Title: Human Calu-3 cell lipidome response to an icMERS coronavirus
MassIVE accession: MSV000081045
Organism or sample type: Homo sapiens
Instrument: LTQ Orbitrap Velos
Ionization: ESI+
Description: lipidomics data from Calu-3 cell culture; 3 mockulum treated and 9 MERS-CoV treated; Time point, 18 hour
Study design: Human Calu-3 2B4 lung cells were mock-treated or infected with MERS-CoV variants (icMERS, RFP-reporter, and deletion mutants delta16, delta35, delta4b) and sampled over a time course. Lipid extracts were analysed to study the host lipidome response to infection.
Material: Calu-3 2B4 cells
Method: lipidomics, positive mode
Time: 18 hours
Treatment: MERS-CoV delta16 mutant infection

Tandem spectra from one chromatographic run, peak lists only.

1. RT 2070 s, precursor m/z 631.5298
peaks:
  364.332: 3
  365.400: 3
  431.407: 5
  432.405: 13
  433.475: 14
  462.502: 3
  475.493: 2
  476.555: 6
  477.560: 5
  488.691: 3
  489.564: 6
  517.522: 8
  518.489: 61
  519.480: 100
  520.551: 7
  544.563: 6
  545.555: 13
  613.808: 3
  614.670: 2
  616.753: 2

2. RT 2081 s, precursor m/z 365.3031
peaks:
  123.117: 7
  176.135: 4
  199.808: 4
  239.913: 5
  284.059: 5
  288.119: 5
  347.328: 6
  365.307: 100

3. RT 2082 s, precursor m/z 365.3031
peaks:
  83.107: 3
  95.085: 2
  97.064: 4
  141.089: 2
  151.053: 4
  167.155: 3
  181.981: 3
  197.114: 2
  207.044: 3
  209.131: 4
  231.290: 2
  235.149: 3
  253.280: 9
  255.249: 3
  259.249: 4
  263.323: 3
  264.111: 4
  267.297: 3
  281.310: 4
  291.074: 5
  292.099: 4
  308.160: 5
  309.261: 7
  310.022: 5
  311.226: 9
  312.348: 6
  323.364: 5
  329.378: 24
  337.252: 6
  347.342: 100
  348.319: 15

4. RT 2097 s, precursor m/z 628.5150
peaks:
  364.351: 4
  431.388: 25
  461.417: 6
  475.476: 9
  487.470: 9
  517.438: 100
  543.474: 17
  599.577: 2

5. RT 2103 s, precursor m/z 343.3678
peaks:
  108.022: 60
  125.041: 62
  137.875: 66
  145.121: 66
  179.000: 65
  232.171: 100
  338.692: 70
  343.367: 96

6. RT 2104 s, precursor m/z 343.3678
peaks:
  97.077: 8
  109.084: 8
  116.054: 7
  116.929: 4
  133.035: 4
  139.166: 5
  161.113: 3
  175.116: 3
  187.106: 5
  193.170: 5
  197.140: 5
  213.090: 4
  219.224: 4
  229.109: 6
  232.969: 3
  235.269: 5
  237.161: 6
  240.288: 5
  243.154: 11
  247.124: 3
  257.197: 3
  258.073: 5
  259.271: 15
  265.201: 4
  266.205: 9
  283.259: 4
  284.713: 13
  287.178: 10
  297.205: 5
  299.131: 8
  301.270: 6
  305.268: 11
  307.261: 4
  308.287: 3
  325.344: 100
  334.036: 5

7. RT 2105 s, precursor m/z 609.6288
peaks:
  128.954: 5
  149.045: 8
  184.074: 8
  221.084: 19
  236.791: 3
  239.097: 5
  266.998: 6
  281.052: 11
  285.009: 8
  299.064: 6
  355.070: 100
  380.929: 3
  400.988: 5
  415.039: 9
  511.125: 3
  583.215: 2

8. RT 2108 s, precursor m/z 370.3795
peaks:
  124.093: 3
  194.953: 3
  285.017: 2
  316.387: 3
  325.315: 4
  329.027: 11
  335.374: 5
  352.399: 100
  353.306: 20
  355.170: 27

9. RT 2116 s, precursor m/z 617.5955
peaks:
  234.080: 4
  240.040: 4
  281.332: 4
  297.130: 4
  311.950: 5
  319.036: 4
  320.301: 100
  323.388: 4
  334.139: 5
  345.116: 7
  347.370: 3
  386.859: 4
  435.362: 7
  460.421: 7
  463.438: 3
  479.133: 3
  505.543: 27
  506.544: 8
  507.571: 4
  522.426: 4
  533.149: 16
  541.029: 4
  547.201: 3
  557.486: 5
  558.354: 4
  559.568: 32
  564.430: 4
  572.602: 8
  574.028: 6
  575.114: 4
  588.225: 4
  590.618: 6
  599.565: 26
  600.509: 16
  601.491: 10
  609.719: 5

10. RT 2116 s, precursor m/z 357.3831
peaks:
  131.901: 34
  184.206: 63
  185.210: 87
  193.247: 40
  212.236: 69
  213.241: 68
  235.870: 43
  286.008: 51
  287.006: 100
  329.132: 40
  333.922: 36
  339.344: 94
  339.381: 35

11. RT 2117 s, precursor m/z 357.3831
peaks:
  135.067: 11
  156.177: 10
  163.182: 17
  177.199: 14
  184.178: 14
  188.204: 13
  189.010: 15
  213.226: 30
  219.196: 10
  225.222: 10
  231.184: 14
  259.103: 9
  265.211: 42
  267.006: 27
  269.103: 41
  270.169: 34
  273.081: 9
  279.188: 10
  281.130: 18
  283.268: 20
  287.181: 36
  288.189: 14
  289.337: 13
  293.318: 17
  296.308: 12
  297.282: 11
  299.184: 23
  310.365: 11
  311.323: 36
  315.289: 47
  316.322: 20
  321.268: 14
  322.235: 14
  326.112: 13
  330.191: 24
  340.373: 100

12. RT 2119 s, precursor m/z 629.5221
peaks:
  140.107: 1
  363.271: 2
  364.279: 2
  431.337: 16
  432.340: 12
  444.345: 1
  445.346: 1
  461.335: 2
  462.338: 1
  474.388: 1
  475.400: 11
  476.403: 7
  487.397: 2
  488.403: 2
  500.407: 1
  501.410: 1
  517.398: 25
  518.400: 30
  543.462: 5
  544.465: 6
  556.470: 1
  557.475: 2
  558.485: 1
  614.496: 1
  615.501: 2
  629.522: 100

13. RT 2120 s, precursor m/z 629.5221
peaks:
  364.333: 3
  365.407: 2
  431.410: 14
  432.413: 15
  461.390: 3
  462.439: 4
  475.480: 5
  476.488: 5
  487.484: 4
  488.567: 6
  501.510: 2
  517.501: 62
  518.483: 100
  543.520: 8
  544.544: 14
  600.661: 3

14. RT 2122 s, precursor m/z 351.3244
peaks:
  97.053: 6
  109.107: 6
  111.088: 6
  123.064: 5
  137.053: 3
  139.131: 5
  147.018: 4
  149.139: 7
  151.173: 6
  153.190: 4
  165.197: 7
  175.101: 5
  179.118: 11
  183.168: 6
  185.155: 5
  193.224: 16
  197.147: 7
  207.205: 10
  213.168: 4
  225.174: 6
  226.168: 4
  235.164: 5
  237.154: 5
  249.219: 8
  252.861: 5
  259.325: 4
  263.294: 4
  267.167: 8
  269.286: 3
  277.295: 8
  283.202: 8
  291.231: 10
  315.321: 8
  316.243: 4
  333.392: 100
  334.367: 15

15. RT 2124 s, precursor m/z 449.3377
peaks:
  134.953: 3
  151.161: 5
  181.052: 3
  193.222: 4
  254.237: 3
  273.273: 3
  281.173: 7
  289.196: 5
  309.187: 3
  310.365: 6
  329.090: 8
  329.767: 3
  333.373: 5
  335.363: 5
  349.204: 6
  361.316: 6
  363.079: 3
  373.342: 6
  375.426: 3
  377.460: 6
  389.361: 13
  390.273: 4
  391.391: 15
  393.331: 9
  403.309: 7
  404.286: 7
  405.433: 3
  407.154: 6
  413.386: 9
  417.440: 4
  421.469: 7
  430.307: 8
  431.394: 100
  433.522: 3
  438.417: 6
  440.399: 3

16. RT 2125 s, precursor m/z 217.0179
peaks:
  110.933: 6
  130.043: 4
  133.049: 3
  147.105: 7
  155.052: 43
  155.966: 7
  157.083: 42
  158.104: 8
  161.158: 6
  173.001: 55
  175.875: 8
  198.114: 5
  199.096: 100
  200.027: 4

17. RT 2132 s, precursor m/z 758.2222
peaks:
  147.066: 5
  149.045: 17
  184.073: 100
  207.031: 3
  221.084: 13
  225.043: 8
  239.095: 5
  266.998: 2
  281.051: 26
  285.010: 4
  299.062: 16
  326.964: 3
  341.018: 19
  344.978: 3
  355.071: 9
  359.029: 14
  415.036: 11
  429.089: 2

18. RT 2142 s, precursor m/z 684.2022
peaks:
  98.083: 5
  147.066: 11
  149.045: 31
  184.072: 5
  207.033: 11
  221.084: 42
  223.062: 5
  225.043: 24
  229.030: 4
  239.095: 12
  266.999: 6
  281.051: 15
  285.008: 23
  299.061: 8
  310.281: 6
  319.849: 3
  341.018: 100
  355.070: 67
  359.028: 79
  400.985: 13
  418.990: 5
  429.088: 37
  475.004: 6
  530.793: 5

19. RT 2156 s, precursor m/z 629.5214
peaks:
  363.274: 3
  364.280: 1
  431.337: 27
  444.342: 1
  461.334: 3
  475.399: 12
  487.398: 3
  500.405: 2
  517.397: 41
  543.462: 10
  555.466: 1
  556.478: 1
  557.481: 1
  614.496: 2
  629.522: 100

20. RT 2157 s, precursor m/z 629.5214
peaks:
  364.361: 4
  431.395: 22
  432.456: 2
  461.402: 4
  475.507: 6
  487.449: 8
  517.459: 100
  518.454: 18
  543.553: 13
  544.627: 4
  611.583: 3
  612.537: 3

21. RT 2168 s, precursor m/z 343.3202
peaks:
  111.041: 34
  125.083: 29
  147.105: 13
  167.177: 16
  169.131: 16
  177.198: 16
  183.167: 13
  189.097: 22
  198.838: 11
  203.081: 44
  205.137: 27
  211.227: 13
  212.946: 15
  220.945: 33
  227.156: 14
  240.291: 25
  242.955: 41
  258.107: 17
  259.327: 59
  261.214: 25
  263.122: 18
  269.236: 14
  271.252: 20
  282.065: 23
  283.140: 54
  284.237: 11
  286.315: 28
  287.147: 32
  300.254: 15
  311.261: 66
  312.356: 100
  315.355: 78
  316.269: 11
  324.810: 10
  326.287: 35
  327.016: 28

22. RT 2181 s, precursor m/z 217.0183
peaks:
  111.100: 6
  114.130: 3
  115.131: 5
  117.108: 4
  123.016: 2
  141.021: 4
  147.186: 2
  155.052: 55
  157.015: 44
  158.096: 10
  173.105: 78
  174.118: 2
  175.122: 7
  176.011: 2
  189.221: 14
  199.081: 100
  200.176: 6

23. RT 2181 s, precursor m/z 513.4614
peaks:
  96.042: 4
  101.930: 4
  104.038: 4
  128.954: 8
  144.821: 4
  164.921: 7
  191.818: 4
  195.902: 4
  252.117: 8
  253.083: 4
  319.850: 3
  396.288: 3
  402.220: 59
  458.282: 100

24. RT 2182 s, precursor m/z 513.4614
peaks:
  402.292: 18
  455.555: 2
  458.358: 100
  458.996: 2
  495.605: 8
  496.564: 4
  497.530: 3
  504.774: 3
  505.389: 4

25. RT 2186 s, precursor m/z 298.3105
peaks:
  83.087: 4
  99.916: 5
  122.041: 4
  128.897: 4
  138.985: 4
  142.964: 4
  152.188: 4
  155.974: 6
  163.160: 4
  169.051: 5
  171.999: 5
  180.137: 5
  182.009: 5
  183.175: 8
  193.127: 11
  212.963: 4
  225.224: 5
  228.191: 3
  245.275: 9
  252.285: 9
  263.191: 31
  270.280: 7
  280.188: 100
  281.290: 79
  282.301: 14

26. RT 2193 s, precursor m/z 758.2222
peaks:
  147.066: 3
  149.045: 14
  184.073: 100
  221.084: 12
  225.043: 8
  239.095: 5
  281.052: 22
  285.010: 3
  299.062: 17
  326.966: 2
  341.018: 16
  344.977: 3
  355.070: 11
  359.028: 13
  415.037: 12
  429.086: 3
  475.002: 3
  575.427: 5
  699.418: 5

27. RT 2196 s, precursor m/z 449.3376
peaks:
  123.095: 5
  141.145: 10
  225.110: 4
  230.186: 5
  253.289: 4
  279.344: 7
  295.238: 7
  317.356: 9
  319.289: 7
  349.357: 4
  353.167: 6
  361.297: 5
  364.184: 5
  365.211: 4
  368.266: 5
  373.400: 7
  377.397: 15
  379.415: 4
  387.393: 7
  389.343: 33
  390.247: 4
  391.374: 11
  393.197: 19
  403.483: 19
  405.235: 4
  406.036: 5
  407.493: 5
  413.459: 19
  417.438: 5
  419.512: 11
  423.667: 5
  431.445: 100
  432.392: 37
  433.184: 11
  434.141: 5
  444.182: 12

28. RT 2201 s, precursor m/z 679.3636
peaks:
  184.047: 57
  185.074: 29
  317.093: 31
  319.174: 32
  423.417: 32
  448.395: 24
  493.350: 42
  511.288: 51
  512.099: 37
  523.490: 27
  524.528: 24
  531.283: 31
  543.424: 28
  547.374: 28
  566.443: 32
  574.370: 54
  575.333: 56
  577.452: 31
  583.188: 39
  589.601: 31
  590.523: 26
  594.385: 48
  603.609: 32
  605.464: 45
  617.573: 29
  619.701: 59
  621.642: 73
  625.703: 25
  637.308: 36
  646.533: 44
  649.384: 44
  657.490: 49
  660.622: 90
  661.537: 100
  662.471: 93
  677.771: 59

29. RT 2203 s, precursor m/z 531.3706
peaks:
  138.994: 17
  141.097: 8
  162.986: 26
  183.162: 13
  190.186: 8
  195.057: 19
  197.029: 5
  247.108: 7
  267.200: 15
  277.278: 21
  297.185: 6
  315.263: 9
  325.324: 5
  337.025: 6
  349.369: 6
  416.445: 10
  417.416: 22
  419.480: 7
  421.917: 13
  429.310: 23
  434.371: 11
  443.306: 5
  446.169: 26
  469.359: 9
  473.822: 25
  485.432: 11
  486.365: 9
  487.779: 25
  488.454: 58
  489.466: 7
  495.152: 19
  504.931: 16
  506.056: 20
  513.057: 100
  513.665: 96
  514.545: 72

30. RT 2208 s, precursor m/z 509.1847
peaks:
  223.059: 12
  279.152: 9
  397.140: 5
  453.208: 100

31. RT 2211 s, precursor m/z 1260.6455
peaks:
  555.329: 10
  774.598: 4
  822.792: 4
  950.510: 100
  1032.766: 4
  1060.660: 3
  1187.298: 11
  1217.203: 10
  1242.292: 4

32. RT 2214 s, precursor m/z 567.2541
peaks:
  147.118: 2
  159.081: 7
  160.083: 6
  193.041: 3
  215.144: 10
  216.147: 15
  217.150: 10
  223.052: 18
  224.056: 14
  225.058: 5
  243.176: 2
  244.178: 3
  245.181: 3
  271.206: 16
  272.209: 22
  273.212: 17
  279.114: 16
  280.118: 23
  281.120: 15
  300.061: 2
  335.178: 7
  336.180: 12
  337.184: 15
  377.092: 14
  378.095: 17
  379.097: 6
  399.066: 3
  453.123: 3
  454.126: 15
  455.130: 29
  509.179: 3
  510.190: 24
  511.192: 89
  521.965: 2
  558.811: 2
  567.255: 100

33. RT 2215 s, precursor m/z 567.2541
peaks:
  216.102: 2
  271.336: 3
  272.220: 4
  273.188: 3
  280.223: 2
  335.218: 4
  336.230: 6
  337.199: 8
  455.168: 4
  509.360: 2
  510.303: 30
  511.267: 100

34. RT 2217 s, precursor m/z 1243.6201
peaks:
  510.305: 6
  566.259: 3
  621.327: 60
  622.354: 100
  623.456: 55

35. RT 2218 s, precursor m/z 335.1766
peaks:
  193.067: 2
  197.194: 2
  205.080: 3
  213.139: 5
  215.070: 5
  223.000: 22
  231.201: 2
  243.141: 44
  253.265: 4
  269.218: 3
  271.187: 30
  277.178: 11
  279.100: 100
  279.903: 3
  281.131: 7
  283.221: 3
  317.349: 3

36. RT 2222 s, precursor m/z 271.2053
peaks:
  121.016: 6
  159.001: 32
  187.131: 4
  201.165: 3
  213.092: 3
  215.099: 100
  241.285: 2
  243.248: 4
  253.199: 3

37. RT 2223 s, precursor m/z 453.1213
peaks:
  223.040: 27
  241.061: 3
  279.128: 8
  397.112: 100

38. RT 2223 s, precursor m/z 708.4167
peaks:
  90.936: 4
  94.059: 3
  101.972: 4
  117.088: 4
  184.073: 100
  184.106: 4
  185.077: 11
  254.787: 5
  274.757: 4
  322.667: 4
  441.899: 4
  476.157: 4
  509.181: 5
  621.307: 23
  655.420: 5

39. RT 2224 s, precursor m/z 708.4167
peaks:
  183.968: 46
  185.044: 7
  240.150: 3
  345.378: 5
  364.182: 3
  384.212: 2
  387.363: 3
  427.280: 5
  437.322: 3
  462.534: 3
  492.651: 3
  496.402: 3
  497.335: 6
  512.345: 3
  528.611: 4
  542.918: 3
  587.712: 3
  600.545: 3
  610.503: 3
  614.748: 3
  616.243: 3
  621.386: 100
  622.459: 8
  623.366: 5
  624.132: 3
  646.445: 3
  648.687: 10
  649.653: 9
  653.116: 5
  657.657: 5
  660.545: 3
  664.754: 3
  673.747: 3
  676.486: 3
  690.685: 8
  691.613: 7

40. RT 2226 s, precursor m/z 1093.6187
peaks:
  248.985: 7
  305.026: 12
  361.133: 35
  417.217: 28
  473.280: 100
  621.265: 37
